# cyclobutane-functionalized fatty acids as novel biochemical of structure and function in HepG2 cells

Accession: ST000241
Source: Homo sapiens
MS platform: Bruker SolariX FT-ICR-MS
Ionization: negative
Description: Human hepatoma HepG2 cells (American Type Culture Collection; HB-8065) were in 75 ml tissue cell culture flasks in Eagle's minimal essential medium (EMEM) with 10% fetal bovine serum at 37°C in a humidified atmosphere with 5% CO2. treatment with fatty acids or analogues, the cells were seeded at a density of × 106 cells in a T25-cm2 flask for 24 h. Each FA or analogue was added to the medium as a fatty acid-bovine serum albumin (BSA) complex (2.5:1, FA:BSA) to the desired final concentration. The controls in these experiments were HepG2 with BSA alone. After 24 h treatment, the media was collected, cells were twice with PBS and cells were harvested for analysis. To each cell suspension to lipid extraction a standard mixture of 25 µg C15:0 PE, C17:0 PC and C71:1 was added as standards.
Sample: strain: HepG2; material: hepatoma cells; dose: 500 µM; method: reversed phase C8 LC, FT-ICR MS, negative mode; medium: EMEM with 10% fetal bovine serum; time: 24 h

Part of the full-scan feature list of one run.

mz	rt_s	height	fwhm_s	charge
248.194	1664	2.0e5	11	-
1503.041	1665	2.2e5	26	1
1422.041	1665	1.6e5	8	-
744.563	1666	1.7e5	19	-
752.541	1667	2.3e5	22	-
1450.014	1668	5.5e5	30	1
1502.039	1668	2.4e5	28	-
719.559	1668	1.6e5	21	-
797.569	1668	1.4e5	28	-
744.536	1669	5.2e6	25	1
770.551	1669	1.5e6	27	1
1490.038	1669	3.0e5	21	-
1476.028	1670	5.0e5	29	1
721.532	1670	3.6e5	24	-
718.488	1670	3.3e5	23	1
1466.037	1670	3.0e5	21	1
718.507	1671	1.5e6	24	1
1464.031	1671	6.3e5	18	-
744.553	1671	3.9e5	24	1
248.194	1671	2.6e5	18	-
359.265	1671	1.4e5	21	-
718.555	1672	3.2e5	27	-
718.480	1672	2.1e5	19	-
1491.042	1673	2.4e5	16	-
718.522	1674	1.9e7	26	1
239.521	1674	1.1e6	17	3
1465.035	1674	5.4e5	18	-
786.506	1674	3.4e5	27	1
359.277	1674	2.7e5	17	2
258.858	1674	2.5e5	28	-
1438.013	1675	8.8e5	18	1
744.519	1675	4.0e5	26	1
718.498	1675	6.2e5	11	1
796.565	1675	2.2e5	31	-
718.563	1675	2.0e5	21	-
781.515	1676	2.5e5	21	-
359.277	1677	2.4e5	10	-
1508.006	1677	1.4e5	15	-
1396.278	1679	2.1e5	10	1
1504.043	1679	1.4e5	5	-
1395.281	1682	2.1e5	12	-
769.539	1682	1.4e5	8	-
864.461	1686	1.5e6	12	1
854.568	1686	2.3e5	26	1
778.555	1688	2.8e5	16	1
1535.029	1688	1.5e5	12	-
1469.292	1701	2.0e5	9	1
887.745	1705	1.9e5	15	-
887.708	1708	6.3e6	15	1
295.924	1708	3.6e5	15	3
887.684	1710	4.7e5	15	1
892.491	1714	3.6e5	7	1
927.737	1719	2.5e5	11	1
875.709	1719	6.9e5	9	1
901.723	1719	6.6e5	10	1
1545.307	1720	2.1e5	7	-
849.695	1721	2.5e5	7	1
751.514	1721	1.5e5	14	-
953.750	1722	1.4e5	13	-
747.547	1726	2.3e5	23	-
742.521	1728	1.4e5	10	-
920.520	1734	4.6e5	10	1
929.752	1737	8.5e5	12	1
955.765	1737	1.8e5	12	-
903.738	1738	1.4e6	11	1
877.724	1739	4.9e5	11	1
957.782	1752	3.2e5	13	1
948.550	1754	3.0e5	9	1
931.768	1757	5.2e5	12	1
905.754	1758	2.8e5	11	1
778.531	1767	2.5e5	73	-
747.547	1769	3.0e5	90	-
777.528	1771	8.8e5	369	-
977.583	1772	2.3e5	13	-
976.579	1774	3.3e5	10	-
751.514	1775	1.4e5	79	-
804.545	1781	2.2e5	40	-
1212.954	1781	1.7e5	12	-
1211.951	1784	2.4e5	9	-
776.525	1789	1.8e6	473	-
776.506	1791	1.5e5	32	-
1004.609	1793	2.0e5	12	1
802.539	1795	1.3e6	499	-
803.542	1798	7.0e5	486	-
750.510	1840	3.1e5	93	-
751.514	1859	1.4e5	49	-
776.506	1868	1.5e5	15	-
806.569	1879	1.4e5	7	-
671.067	1883	1.4e5	44	-
827.081	1900	1.7e5	66	-
776.506	1943	1.4e5	41	-
793.514	1952	1.9e5	39	-
855.570	1952	1.4e5	51	-
751.514	1961	1.4e5	48	-
844.507	1966	1.4e5	10	-
819.528	1995	1.7e5	17	-
747.547	2025	1.6e5	46	-
751.514	2050	1.4e5	79	-
855.570	2055	1.7e5	109	-
830.559	2058	1.4e5	27	-
749.564	2100	1.4e5	14	-
751.513	2103	1.5e5	31	-
671.067	2123	1.5e5	21	-
751.514	2132	1.6e5	15	-
830.559	2133	2.0e5	30	-
819.528	2135	1.5e5	67	1
827.082	2154	1.5e5	225	-
819.528	2176	1.6e5	16	-
671.067	2182	1.5e5	76	-
1422.883	2238	1.5e5	8	-
804.545	2240	1.9e5	173	-
844.508	2249	1.5e5	32	-
1421.880	2252	2.2e5	84	-
1447.893	2256	1.8e5	31	-
819.528	2261	1.4e5	74	-
1422.883	2273	2.0e5	58	-
844.508	2283	1.6e5	14	-
1369.855	2290	2.8e5	67	-
1397.875	2290	1.7e5	15	-
1395.865	2291	2.3e5	79	-
1396.870	2299	2.3e5	59	-
1370.858	2303	2.3e5	94	-
1371.861	2310	1.4e5	16	-
1344.844	2337	1.5e5	11	-
844.508	2339	1.5e5	37	-
1343.841	2342	1.7e5	68	-
671.067	2347	1.5e5	29	-
855.570	2379	1.9e5	63	-
844.508	2381	1.6e5	92	-
1449.909	2404	2.6e5	56	1
830.559	2406	1.7e5	199	-
1371.879	2408	1.6e5	4	-
1425.901	2409	2.1e5	82	-
671.067	2410	1.6e5	13	-
1424.898	2427	4.4e5	75	-
827.082	2430	1.6e5	43	-
1397.881	2438	6.1e5	100	-
1398.885	2442	5.8e5	78	-
1400.892	2443	1.5e5	9	-
671.067	2446	1.5e5	86	-
1423.895	2450	4.9e5	84	-
1399.889	2450	3.0e5	71	-
854.567	2459	3.4e5	284	-
1374.877	2468	1.4e5	8	-
1400.891	2473	1.5e5	15	-
1373.877	2476	2.1e5	58	-
1371.870	2479	4.6e5	77	1
857.651	2483	1.4e5	28	-
778.530	2484	1.5e5	110	-
1425.902	2502	1.5e5	22	-
804.545	2559	1.5e5	18	-
671.067	2564	1.6e5	22	-
766.520	2576	1.5e5	30	-
1397.881	2590	1.4e5	14	1
1371.870	2605	1.4e5	19	-
857.651	2615	1.4e5	41	-
844.508	2617	1.4e5	20	-
1451.924	2634	3.2e5	113	-
1453.931	2636	2.1e5	79	-
1452.928	2639	2.7e5	84	-
1427.916	2672	3.1e5	107	-
1399.897	2673	5.7e5	142	-
1426.913	2675	5.4e5	118	-
671.067	2688	1.6e5	133	-
1425.910	2689	6.1e5	127	-
738.490	2697	1.5e5	47	-
1400.901	2702	5.5e5	128	-
766.520	2707	1.6e5	27	-
1401.905	2709	2.6e5	75	-
750.511	2723	1.6e5	55	-
855.570	2748	1.6e5	10	-
671.067	2751	1.5e5	99	-
857.651	2766	1.5e5	56	-
1425.910	2850	1.7e5	21	-
827.082	2855	1.7e5	295	-
1400.900	2872	2.0e5	44	-
981.096	2882	1.4e5	13	-
790.540	2897	1.4e5	25	-
1426.913	2904	1.5e5	19	-
1399.898	2912	2.1e5	66	-
855.570	2912	1.7e5	76	-
1453.940	2929	1.8e5	21	-
1454.944	2943	1.6e5	12	-
855.570	2953	1.7e5	38	-
1453.941	2962	1.8e5	32	-
766.520	2982	1.5e5	29	-
1429.932	2987	1.6e5	14	-
857.651	3008	1.5e5	55	-
1429.931	3010	1.5e5	9	-
1453.940	3012	1.7e5	22	1
1454.946	3034	1.5e5	10	-
766.520	3057	1.5e5	57	-
1428.927	3057	3.4e5	40	-
1453.940	3057	2.1e5	18	-
1454.944	3060	1.7e5	17	-
1427.925	3062	4.4e5	24	-
896.536	3063	2.1e5	36	-
844.509	3066	2.5e5	15	-
1401.913	3068	2.1e5	24	-
1429.931	3068	1.9e5	38	-
1402.917	3072	1.8e5	29	-
802.539	3075	1.2e6	43	1
776.525	3075	1.3e6	39	1
742.521	3075	1.6e5	41	1
938.505	3075	1.4e5	21	-
828.553	3076	1.7e6	39	1
855.571	3076	4.4e5	41	-
806.572	3076	1.6e5	32	-
778.529	3078	1.7e5	37	-
747.548	3079	1.8e5	50	-
750.511	3080	2.6e5	31	-
870.522	3081	2.5e5	26	-
854.567	3084	7.4e5	42	-
880.581	3084	1.6e5	31	-
790.540	3086	6.2e5	42	-
751.514	3086	1.4e5	34	-
749.563	3087	2.3e5	24	1
842.568	3087	1.4e5	23	-
857.651	3088	3.4e5	39	-
858.654	3092	1.8e5	48	-
791.543	3092	3.3e5	37	-
872.539	3092	1.7e5	33	-
830.569	3093	1.2e6	38	-
805.558	3093	7.7e5	34	-
816.554	3093	4.3e5	39	1
832.575	3093	2.1e5	20	-
981.097	3094	2.0e5	75	-
827.082	3095	2.5e5	45	-
804.555	3096	1.5e6	33	-
831.572	3096	6.7e5	31	-
806.559	3096	2.7e5	24	-
804.536	3098	2.1e5	36	-
806.575	3099	1.6e5	8	-
764.526	3100	1.4e5	13	-
671.067	3117	2.0e5	55	-
981.097	3327	1.6e5	44	-
981.096	3575	1.5e5	13	-
